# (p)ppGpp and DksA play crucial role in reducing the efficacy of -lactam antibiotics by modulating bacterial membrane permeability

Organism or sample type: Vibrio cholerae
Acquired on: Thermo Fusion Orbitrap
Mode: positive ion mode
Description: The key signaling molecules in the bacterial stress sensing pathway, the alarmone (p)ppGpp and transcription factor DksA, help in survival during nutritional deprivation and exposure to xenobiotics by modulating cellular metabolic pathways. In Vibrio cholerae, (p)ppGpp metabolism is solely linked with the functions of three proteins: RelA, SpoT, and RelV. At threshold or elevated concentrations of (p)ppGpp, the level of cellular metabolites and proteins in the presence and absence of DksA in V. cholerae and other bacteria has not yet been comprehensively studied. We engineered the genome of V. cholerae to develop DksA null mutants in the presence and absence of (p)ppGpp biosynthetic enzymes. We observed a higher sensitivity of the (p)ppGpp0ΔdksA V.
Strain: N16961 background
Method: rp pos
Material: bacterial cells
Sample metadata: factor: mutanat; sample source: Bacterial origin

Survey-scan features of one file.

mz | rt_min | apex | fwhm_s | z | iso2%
215.1254 | 0.60 | 3.5e4 | 11 | - | -
193.1205 | 0.60 | 1.7e4 | 11 | - | -
183.1013 | 0.60 | 1.2e4 | 73 | - | -
195.0028 | 0.69 | 4.3e4 | 7 | - | -
233.1495 | 0.72 | 2.3e4 | 7 | - | -
277.2487 | 0.72 | 1.4e4 | 16 | - | -
449.1152 | 0.75 | 3.0e4 | 7 | - | -
589.0444 | 0.75 | 2.3e4 | 7 | - | -
360.0690 | 0.75 | 1.9e4 | 9 | - | -
237.1845 | 0.75 | 5.3e3 | 11 | - | -
405.0096 | 0.78 | 4.2e4 | 16 | - | -
117.1023 | 0.78 | 3.2e4 | 5 | - | -
652.0530 | 0.78 | 2.9e4 | 14 | - | -
260.0531 | 0.78 | 2.8e4 | 7 | - | -
186.0762 | 0.78 | 2.2e4 | 7 | - | -
320.1453 | 0.78 | 1.8e4 | 9 | - | -
138.0550 | 0.78 | 1.7e4 | 9 | - | -
113.0234 | 0.78 | 1.4e4 | 9 | - | -
127.0747 | 0.78 | 1.3e4 | 9 | - | -
171.0053 | 0.78 | 1.3e4 | 11 | - | -
100.0758 | 0.78 | 1.1e4 | 7 | - | -
146.0812 | 0.78 | 9.9e3 | 23 | - | -
485.0645 | 0.78 | 8.1e3 | 9 | - | -
431.0681 | 0.78 | 5.1e3 | 16 | - | -
261.0371 | 0.81 | 4.3e4 | 7 | - | -
127.0391 | 0.81 | 4.0e4 | 9 | - | -
70.0653 | 0.81 | 3.6e4 | 7 | - | -
145.0496 | 0.81 | 3.3e4 | 9 | - | -
85.0286 | 0.81 | 1.7e4 | 11 | - | -
206.1024 | 0.81 | 1.5e4 | 9 | - | -
158.0812 | 0.81 | 7.7e3 | 37 | - | -
219.0976 | 0.84 | 4.3e4 | 5 | - | -
276.1191 | 0.84 | 3.8e4 | 7 | - | -
427.0766 | 0.84 | 2.8e4 | 7 | - | -
144.0656 | 0.84 | 2.6e4 | 21 | - | -
429.0895 | 0.84 | 2.5e4 | 19 | - | -
97.0285 | 0.84 | 2.5e4 | 9 | - | -
484.2018 | 0.84 | 2.5e4 | 5 | - | -
606.0860 | 0.84 | 1.4e4 | 18 | - | -
246.1271 | 0.84 | 1.2e4 | 7 | - | -
163.0602 | 0.84 | 1.1e4 | 7 | - | -
206.0661 | 0.84 | 1.0e4 | 11 | - | -
213.0159 | 0.84 | 8.4e3 | 14 | - | -
110.1046 | 0.84 | 8.1e3 | 213 | - | -
176.0918 | 0.84 | 7.8e3 | 11 | - | -
369.0073 | 0.87 | 8.3e3 | 14 | - | -
84.0809 | 0.87 | 6.3e3 | 19 | - | -
225.0430 | 0.87 | 4.9e3 | 14 | - | -
217.0319 | 0.90 | 1.4e4 | 9 | - | -
237.0793 | 0.90 | 1.2e4 | 43 | - | -
178.9927 | 0.93 | 3.4e4 | 11 | - | -
172.9847 | 0.93 | 9.5e3 | 7 | - | -
334.9963 | 0.93 | 9.4e3 | 7 | - | -
362.9854 | 0.93 | 9.3e3 | 55 | - | -
91.0391 | 0.93 | 9.2e3 | 135 | - | -
393.0833 | 0.93 | 8.0e3 | 7 | - | -
131.0704 | 0.93 | 7.7e3 | 245 | - | -
394.3471 | 0.93 | 4.5e3 | 12 | - | -
306.9973 | 0.96 | 2.3e4 | 9 | - | -
233.9458 | 0.96 | 1.9e4 | 9 | - | -
341.0034 | 0.96 | 1.6e4 | 48 | - | -
234.9536 | 0.96 | 1.5e4 | 11 | - | -
322.9698 | 0.96 | 1.0e4 | 7 | - | -
203.0037 | 0.96 | 1.0e4 | 9 | - | -
291.0197 | 0.96 | 9.3e3 | 7 | - | -
224.9248 | 0.96 | 7.5e3 | 9 | - | -
119.0703 | 0.96 | 6.1e3 | 14 | - | -
167.0914 | 0.99 | 2.7e4 | 14 | - | -
293.0084 | 0.99 | 2.7e4 | 9 | - | -
321.9619 | 0.99 | 1.9e4 | 9 | - | -
204.9924 | 0.99 | 1.4e4 | 9 | - | -
205.0473 | 0.99 | 1.1e4 | 12 | - | -
441.0191 | 0.99 | 9.3e3 | 7 | - | -
481.0469 | 0.99 | 7.6e3 | 7 | - | -
364.1351 | 0.99 | 5.9e3 | 11 | - | -
104.0707 | 0.99 | 4.0e3 | 41 | - | -
322.9928 | 1.02 | 1.8e4 | 53 | - | -
130.9650 | 1.02 | 1.3e4 | 14 | - | -
374.1030 | 1.02 | 6.5e3 | 16 | - | -
139.0536 | 1.02 | 6.2e3 | 7 | - | -
348.0286 | 1.02 | 5.9e3 | 12 | - | -
100.0758 | 1.02 | 4.2e3 | 9 | - | -
240.9876 | 1.05 | 3.3e4 | 7 | - | -
80.0208 | 1.05 | 2.9e4 | 11 | - | -
159.0310 | 1.05 | 1.9e4 | 7 | - | -
256.9600 | 1.05 | 1.8e4 | 9 | - | -
672.1063 | 1.05 | 1.7e4 | 9 | - | -
233.1570 | 1.05 | 1.6e4 | 11 | - | -
246.1813 | 1.05 | 1.1e4 | 9 | - | -
165.0067 | 1.05 | 9.5e3 | 11 | - | -
209.9643 | 1.05 | 8.8e3 | 9 | - | -
694.0883 | 1.05 | 7.7e3 | 7 | - | -
175.1329 | 1.05 | 5.1e3 | 37 | - | -
196.9566 | 1.05 | 4.8e3 | 9 | - | -
162.9737 | 1.08 | 3.9e4 | 11 | - | -
178.9460 | 1.08 | 2.1e4 | 11 | - | -
180.9842 | 1.08 | 1.8e4 | 9 | - | -
484.2015 | 1.08 | 1.8e4 | 7 | - | -
194.9902 | 1.08 | 1.8e4 | 9 | - | -
223.9436 | 1.08 | 1.1e4 | 7 | - | -
317.2122 | 1.08 | 6.8e3 | 11 | - | -
468.0295 | 1.08 | 6.3e3 | 11 | - | -
223.1604 | 1.08 | 5.0e3 | 14 | - | -
159.0649 | 1.08 | 4.7e3 | 25 | - | -
174.1278 | 1.08 | 4.6e3 | 9 | - | -
267.1955 | 1.08 | 3.8e3 | 14 | - | -
209.6185 | 1.11 | 1.1e4 | 7 | - | -
136.0618 | 1.14 | 3.6e4 | 12 | - | -
484.1167 | 1.14 | 3.5e4 | 9 | - | -
242.5620 | 1.14 | 2.7e4 | 9 | - | -
196.1002 | 1.14 | 1.9e4 | 7 | - | -
308.0643 | 1.14 | 1.4e4 | 16 | - | -
260.1969 | 1.14 | 1.2e4 | 11 | - | -
392.0345 | 1.14 | 7.3e3 | 18 | - | -
273.1673 | 1.14 | 6.9e3 | 105 | - | -
247.2269 | 1.14 | 6.1e3 | 67 | - | -
282.2793 | 1.14 | 5.8e3 | 28 | - | -
179.1067 | 1.14 | 4.6e3 | 14 | - | -
190.0126 | 1.16 | 4.1e4 | 11 | - | -
395.1423 | 1.16 | 4.0e4 | 7 | - | -
244.0928 | 1.16 | 3.4e4 | 16 | - | -
153.0538 | 1.16 | 2.3e4 | 11 | - | -
696.1177 | 1.16 | 1.9e4 | 11 | - | -
446.9874 | 1.16 | 7.6e3 | 18 | - | -
245.0768 | 1.16 | 7.1e3 | 11 | - | -
118.0686 | 1.16 | 6.7e3 | 35 | - | -
217.1070 | 1.16 | 5.9e3 | 34 | - | -
187.0965 | 1.16 | 5.5e3 | 39 | - | -
437.9666 | 1.16 | 5.2e3 | 16 | - | -
148.0969 | 1.19 | 3.7e4 | 9 | - | -
695.1335 | 1.19 | 3.3e4 | 16 | 1 | -
349.0675 | 1.19 | 2.8e4 | 18 | - | -
371.0365 | 1.19 | 1.6e4 | 23 | - | -
141.0910 | 1.19 | 1.4e4 | 48 | - | -
301.1507 | 1.19 | 1.2e4 | 11 | - | -
266.0871 | 1.19 | 7.4e3 | 18 | - | -
93.0128 | 1.19 | 3.7e3 | 11 | - | -
386.0473 | 1.22 | 3.9e4 | 9 | - | -
373.1052 | 1.22 | 3.1e4 | 53 | - | -
711.1283 | 1.22 | 2.6e4 | 9 | 1 | -
205.0707 | 1.22 | 2.1e4 | 7 | - | -
214.9975 | 1.22 | 1.9e4 | 9 | - | -
240.1078 | 1.22 | 1.9e4 | 9 | - | -
196.9870 | 1.22 | 1.8e4 | 9 | - | -
212.9593 | 1.22 | 1.6e4 | 7 | - | -
130.9652 | 1.22 | 1.6e4 | 11 | - | -
504.0616 | 1.22 | 1.4e4 | 7 | - | -
259.0925 | 1.22 | 1.3e4 | 12 | - | -
217.0819 | 1.22 | 1.2e4 | 12 | - | -
187.0601 | 1.22 | 1.2e4 | 9 | - | -
365.0623 | 1.22 | 9.8e3 | 11 | - | -
717.1155 | 1.22 | 8.5e3 | 14 | - | -
712.1126 | 1.22 | 8.4e3 | 19 | - | -
243.9778 | 1.22 | 8.3e3 | 7 | - | -
382.1721 | 1.22 | 8.3e3 | 14 | - | -
418.0341 | 1.22 | 7.6e3 | 14 | - | -
217.1295 | 1.22 | 4.5e3 | 12 | - | -
261.0371 | 1.25 | 3.2e4 | 9 | - | -
441.1110 | 1.25 | 1.4e4 | 18 | - | -
125.9863 | 1.25 | 1.4e4 | 16 | - | -
306.3003 | 1.25 | 1.4e4 | 35 | - | -
172.9770 | 1.25 | 1.4e4 | 19 | - | -
371.0558 | 1.25 | 8.6e3 | 18 | - | -
84.0809 | 1.25 | 6.7e3 | 133 | - | -
310.2069 | 1.25 | 4.8e3 | 11 | - | -
320.3160 | 1.28 | 2.5e4 | 30 | 1 | -
271.0901 | 1.28 | 9.4e3 | 12 | - | -
163.1482 | 1.28 | 6.6e3 | 78 | - | -
332.2796 | 1.28 | 6.3e3 | 50 | - | -
278.2327 | 1.28 | 6.3e3 | 14 | - | -
158.0029 | 1.28 | 5.5e3 | 18 | - | -
330.0731 | 1.31 | 3.5e4 | 14 | - | -
193.0288 | 1.31 | 9.0e3 | 14 | - | -
70.0653 | 1.31 | 6.5e3 | 112 | - | -
221.0592 | 1.31 | 6.5e3 | 16 | - | -
205.1224 | 1.31 | 4.8e3 | 163 | - | -
125.0382 | 1.34 | 1.8e4 | 34 | - | -
286.0898 | 1.34 | 1.2e4 | 9 | - | -
309.0891 | 1.34 | 7.5e3 | 9 | - | -
124.1204 | 1.34 | 6.1e3 | 23 | - | -
225.1844 | 1.34 | 6.0e3 | 50 | - | -
168.0656 | 1.37 | 2.3e4 | 12 | - | -
148.0427 | 1.37 | 1.6e4 | 11 | - | -
267.1320 | 1.37 | 5.8e3 | 25 | - | -
207.1591 | 1.37 | 4.7e3 | 25 | - | -
193.1216 | 1.37 | 4.7e3 | 18 | - | -
406.1457 | 1.37 | 3.9e3 | 12 | - | -
104.0530 | 1.40 | 2.6e4 | 9 | - | -
251.0696 | 1.40 | 2.0e4 | 11 | - | -
124.0562 | 1.40 | 8.3e3 | 7 | - | -
289.1508 | 1.40 | 7.7e3 | 9 | - | -
359.3157 | 1.40 | 7.3e3 | 184 | - | -
265.2163 | 1.40 | 4.2e3 | 18 | - | -
99.0918 | 1.40 | 3.5e3 | 11 | - | -
277.1799 | 1.43 | 2.4e4 | 390 | - | -
131.0340 | 1.43 | 1.8e4 | 11 | - | -
130.0863 | 1.43 | 1.3e4 | 28 | - | -
166.0533 | 1.43 | 8.8e3 | 9 | - | -
303.1663 | 1.43 | 7.7e3 | 9 | - | -
276.1079 | 1.43 | 6.8e3 | 16 | - | -
236.0765 | 1.43 | 5.8e3 | 9 | - | -
243.2319 | 1.43 | 5.7e3 | 73 | - | -
195.9665 | 1.43 | 4.8e3 | 16 | - | -
680.1100 | 1.46 | 3.1e4 | 18 | 1 | -
171.0264 | 1.46 | 3.0e4 | 9 | - | -
220.0816 | 1.46 | 1.9e4 | 14 | - | -
71.0493 | 1.46 | 1.0e4 | 237 | - | -
253.2526 | 1.46 | 7.6e3 | 50 | - | -
179.1065 | 1.46 | 6.0e3 | 37 | - | -
161.9696 | 1.46 | 5.7e3 | 34 | - | -
392.2878 | 1.46 | 3.6e3 | 19 | - | -
130.9652 | 1.49 | 2.2e4 | 14 | - | -
702.0922 | 1.49 | 9.9e3 | 18 | - | -
304.1140 | 1.49 | 8.7e3 | 16 | - | -
727.1233 | 1.49 | 8.6e3 | 9 | - | -
218.2196 | 1.49 | 6.9e3 | 69 | - | -
387.0509 | 1.49 | 4.7e3 | 7 | - | -
463.9904 | 1.49 | 4.5e3 | 7 | - | -
158.1257 | 1.49 | 4.3e3 | 21 | - | -
201.1121 | 1.49 | 4.3e3 | 11 | - | -
149.0449 | 1.52 | 9.4e3 | 161 | - | -
209.1900 | 1.52 | 8.8e3 | 119 | - | -
396.0553 | 1.52 | 5.1e3 | 7 | - | -
229.1799 | 1.52 | 5.1e3 | 48 | - | -
272.2302 | 1.52 | 4.1e3 | 21 | - | -
257.2112 | 1.52 | 4.1e3 | 19 | - | -
141.0910 | 1.55 | 1.3e4 | 14 | - | -
100.1122 | 1.55 | 5.7e3 | 51 | - | -
239.1490 | 1.55 | 4.1e3 | 14 | - | -
469.0990 | 1.55 | 3.8e3 | 14 | - | -
269.2476 | 1.58 | 2.1e4 | 537 | - | -
205.0707 | 1.58 | 1.7e4 | 9 | - | -
240.1078 | 1.58 | 1.3e4 | 9 | - | -
213.1486 | 1.58 | 5.9e3 | 90 | - | -
194.1620 | 1.58 | 4.5e3 | 28 | - | -
262.9979 | 1.58 | 4.2e3 | 9 | - | -
161.1172 | 1.58 | 4.0e3 | 14 | - | -
100.0758 | 1.58 | 3.6e3 | 9 | - | -
210.0609 | 1.61 | 2.1e4 | 11 | - | -
129.0184 | 1.61 | 1.6e4 | 11 | - | -
276.9868 | 1.61 | 9.7e3 | 11 | - | -
187.0601 | 1.61 | 8.7e3 | 11 | - | -
147.0288 | 1.61 | 8.0e3 | 11 | - | -
205.1183 | 1.61 | 6.7e3 | 11 | - | -
236.9982 | 1.61 | 6.2e3 | 9 | - | -
193.0343 | 1.61 | 5.7e3 | 11 | - | -
197.1164 | 1.61 | 4.6e3 | 43 | - | -
374.1030 | 1.64 | 1.2e4 | 30 | - | -
171.1016 | 1.64 | 8.7e3 | 60 | - | -
224.1142 | 1.64 | 8.4e3 | 11 | - | -
259.2268 | 1.64 | 6.9e3 | 206 | - | -
173.0799 | 1.64 | 5.2e3 | 14 | - | -
297.2790 | 1.64 | 4.3e3 | 19 | - | -
138.0429 | 1.67 | 3.9e4 | 11 | - | -
224.0778 | 1.67 | 2.2e4 | 19 | - | -
159.1128 | 1.67 | 1.4e4 | 39 | - | -
311.0403 | 1.67 | 1.2e4 | 9 | - | -
274.0815 | 1.67 | 1.2e4 | 9 | - | -
175.0237 | 1.67 | 9.4e3 | 11 | - | -
182.1037 | 1.67 | 9.4e3 | 9 | - | -
137.0261 | 1.67 | 7.9e3 | 7 | - | -
291.9514 | 1.67 | 6.5e3 | 9 | - | -
360.1165 | 1.67 | 6.3e3 | 9 | - | -
216.1707 | 1.67 | 6.2e3 | 12 | - | -
250.1299 | 1.67 | 5.9e3 | 9 | - | -
306.2429 | 1.67 | 4.0e3 | 9 | - | -
433.2787 | 1.70 | 1.6e4 | 11 | - | -
296.0635 | 1.70 | 1.4e4 | 9 | - | -
220.9983 | 1.70 | 1.3e4 | 11 | - | -
419.2630 | 1.70 | 1.0e4 | 9 | - | -
320.1454 | 1.70 | 7.9e3 | 9 | - | -
300.0613 | 1.70 | 6.0e3 | 74 | - | -
411.2970 | 1.70 | 5.4e3 | 7 | - | -
165.0910 | 1.73 | 3.9e4 | 35 | - | -
247.1289 | 1.73 | 3.6e4 | 11 | - | -
275.1351 | 1.73 | 1.3e4 | 16 | - | -
298.1146 | 1.73 | 1.2e4 | 11 | - | -
129.0541 | 1.73 | 1.0e4 | 51 | - | -
181.0098 | 1.73 | 6.2e3 | 9 | - | -
131.1067 | 1.73 | 5.7e3 | 145 | - | -
652.0530 | 1.73 | 4.8e3 | 21 | - | -
383.1678 | 1.73 | 4.7e3 | 27 | - | -
160.0248 | 1.73 | 4.5e3 | 11 | - | -
234.0972 | 1.76 | 2.0e4 | 19 | - | -
141.0910 | 1.76 | 1.6e4 | 12 | - | -
187.1078 | 1.76 | 6.3e3 | 21 | - | -
225.1961 | 1.76 | 6.1e3 | 76 | - | -
375.1016 | 1.76 | 5.0e3 | 18 | - | -
689.1218 | 1.76 | 3.9e3 | 11 | - | -
141.1275 | 1.78 | 3.1e4 | 324 | - | -
180.0880 | 1.78 | 3.0e4 | 12 | - | -
130.9652 | 1.78 | 2.1e4 | 19 | - | -
82.0734 | 1.78 | 1.4e4 | 456 | - | -
368.0854 | 1.78 | 8.7e3 | 16 | - | -
130.1591 | 1.78 | 6.4e3 | 177 | - | -
155.0816 | 1.78 | 5.5e3 | 9 | - | -
119.0704 | 1.78 | 5.5e3 | 135 | - | -
174.1278 | 1.78 | 4.8e3 | 11 | - | -
131.9505 | 1.78 | 4.6e3 | 21 | - | -
285.2425 | 1.78 | 4.6e3 | 27 | - | -
428.3819 | 1.78 | 3.9e3 | 14 | - | -
163.0616 | 1.81 | 2.1e4 | 11 | - | -
246.1449 | 1.81 | 1.6e4 | 9 | - | -
159.1380 | 1.81 | 1.3e4 | 179 | - | -
357.0670 | 1.81 | 9.7e3 | 92 | - | -
344.0913 | 1.81 | 9.2e3 | 16 | - | -
277.2487 | 1.81 | 9.1e3 | 147 | - | -
173.1536 | 1.81 | 8.2e3 | 168 | - | -
255.1956 | 1.81 | 7.5e3 | 28 | - | -
389.2147 | 1.81 | 5.1e3 | 7 | - | -
141.0139 | 1.81 | 4.5e3 | 21 | - | -
143.9969 | 1.81 | 4.4e3 | 12 | - | -
251.2007 | 1.81 | 3.5e3 | 18 | - | -
152.0319 | 1.84 | 3.9e4 | 11 | 1 | -
224.0633 | 1.84 | 3.4e4 | 190 | - | -
257.2475 | 1.84 | 3.2e4 | 181 | - | -
101.0962 | 1.84 | 2.8e4 | 193 | - | -
115.1118 | 1.84 | 2.5e4 | 191 | - | -
171.1744 | 1.84 | 1.2e4 | 161 | - | -
137.0598 | 1.84 | 8.7e3 | 51 | - | -
153.0546 | 1.84 | 6.8e3 | 58 | - | -
103.0391 | 1.84 | 6.6e3 | 133 | - | -
172.1414 | 1.84 | 5.4e3 | 32 | - | -
374.0976 | 1.87 | 3.5e4 | 193 | - | -
290.1347 | 1.87 | 2.0e4 | 12 | - | -
162.0584 | 1.87 | 1.1e4 | 7 | - | -
229.2162 | 1.87 | 1.1e4 | 188 | - | -
183.1015 | 1.87 | 9.4e3 | 18 | - | -
166.0724 | 1.87 | 9.3e3 | 9 | - | -
248.9674 | 1.87 | 6.4e3 | 21 | - | -
455.4072 | 1.87 | 6.2e3 | 19 | - | -
194.1621 | 1.87 | 4.7e3 | 9 | - | -
112.0840 | 1.87 | 4.6e3 | 21 | - | -
241.2526 | 1.87 | 4.6e3 | 28 | - | -
332.1453 | 1.87 | 4.4e3 | 14 | - | -
299.2945 | 1.90 | 1.1e4 | 124 | - | -
186.1601 | 1.90 | 7.7e3 | 11 | - | -
179.1795 | 1.90 | 5.7e3 | 16 | - | -
237.1849 | 1.90 | 5.7e3 | 50 | - | -
394.3471 | 1.90 | 5.2e3 | 51 | - | -
136.1050 | 1.90 | 4.5e3 | 18 | - | -
285.2063 | 1.90 | 4.0e3 | 14 | - | -
165.0910 | 1.93 | 3.6e4 | 11 | - | -
285.2789 | 1.93 | 2.1e4 | 159 | - | -
130.9652 | 1.93 | 2.0e4 | 16 | - | -
373.0807 | 1.93 | 6.7e3 | 44 | - | -
175.1482 | 1.93 | 5.3e3 | 9 | - | -
187.0965 | 1.93 | 4.0e3 | 21 | - | -
207.1591 | 1.93 | 4.0e3 | 16 | - | -
250.1884 | 1.93 | 3.2e3 | 11 | - | -
132.9983 | 1.96 | 1.4e4 | 131 | - | -
233.1132 | 1.96 | 1.0e4 | 12 | - | -
115.0386 | 1.96 | 6.4e3 | 11 | - | -
223.1604 | 1.96 | 6.2e3 | 110 | - | -
282.2792 | 1.96 | 5.9e3 | 142 | - | -
430.0887 | 1.96 | 5.0e3 | 7 | - | -
158.0812 | 1.96 | 4.3e3 | 12 | - | -
316.1332 | 1.96 | 4.2e3 | 16 | - | -
96.0890 | 1.96 | 3.9e3 | 30 | - | -
266.0424 | 1.99 | 1.9e4 | 9 | - | -
111.0234 | 1.99 | 1.9e4 | 183 | - | -
270.0139 | 1.99 | 1.2e4 | 7 | - | -
76.0395 | 1.99 | 8.3e3 | 317 | - | -
321.3194 | 1.99 | 3.9e3 | 11 | - | -
185.1900 | 2.02 | 1.3e4 | 204 | - | -
125.0026 | 2.02 | 9.3e3 | 124 | - | -
199.1329 | 2.02 | 7.9e3 | 175 | - | -
421.3223 | 2.02 | 7.6e3 | 179 | - | -
133.0860 | 2.05 | 3.6e4 | 348 | - | -
158.1540 | 2.05 | 2.1e4 | 12 | - | -
199.2056 | 2.05 | 1.6e4 | 159 | - | -
86.9929 | 2.05 | 1.4e4 | 121 | - | -
107.0493 | 2.05 | 7.3e3 | 167 | - | -
140.0321 | 2.05 | 5.4e3 | 18 | - | -
207.2108 | 2.05 | 4.4e3 | 25 | - | -
257.2112 | 2.05 | 4.1e3 | 53 | - | -
136.0758 | 2.05 | 4.1e3 | 18 | - | -
191.1795 | 2.05 | 3.8e3 | 34 | - | -
136.1203 | 2.05 | 3.3e3 | 9 | - | -
123.1169 | 2.08 | 3.2e4 | 221 | - | -
139.0503 | 2.08 | 2.1e4 | 12 | - | -
183.1744 | 2.08 | 1.5e4 | 433 | - | -
255.2683 | 2.08 | 1.2e4 | 195 | - | -
281.0512 | 2.08 | 1.1e4 | 108 | - | -
255.0811 | 2.08 | 9.8e3 | 27 | - | -
170.0812 | 2.08 | 9.0e3 | 14 | - | -
354.0576 | 2.08 | 8.9e3 | 14 | - | -
213.2213 | 2.08 | 8.4e3 | 213 | - | -
121.0397 | 2.08 | 7.3e3 | 7 | - | -
227.1642 | 2.08 | 6.7e3 | 58 | - | -
100.0394 | 2.08 | 6.1e3 | 124 | - | -
139.1392 | 2.08 | 4.9e3 | 20 | - | -
152.0165 | 2.08 | 4.7e3 | 18 | - | -
151.9746 | 2.08 | 4.5e3 | 30 | - | -
253.1799 | 2.08 | 3.7e3 | 12 | - | -
113.0962 | 2.11 | 3.2e4 | 269 | - | -
133.1012 | 2.11 | 1.6e4 | 122 | - | -
183.1014 | 2.11 | 1.0e4 | 11 | - | -
190.0710 | 2.11 | 8.9e3 | 11 | - | -
193.1222 | 2.11 | 8.3e3 | 34 | - | -
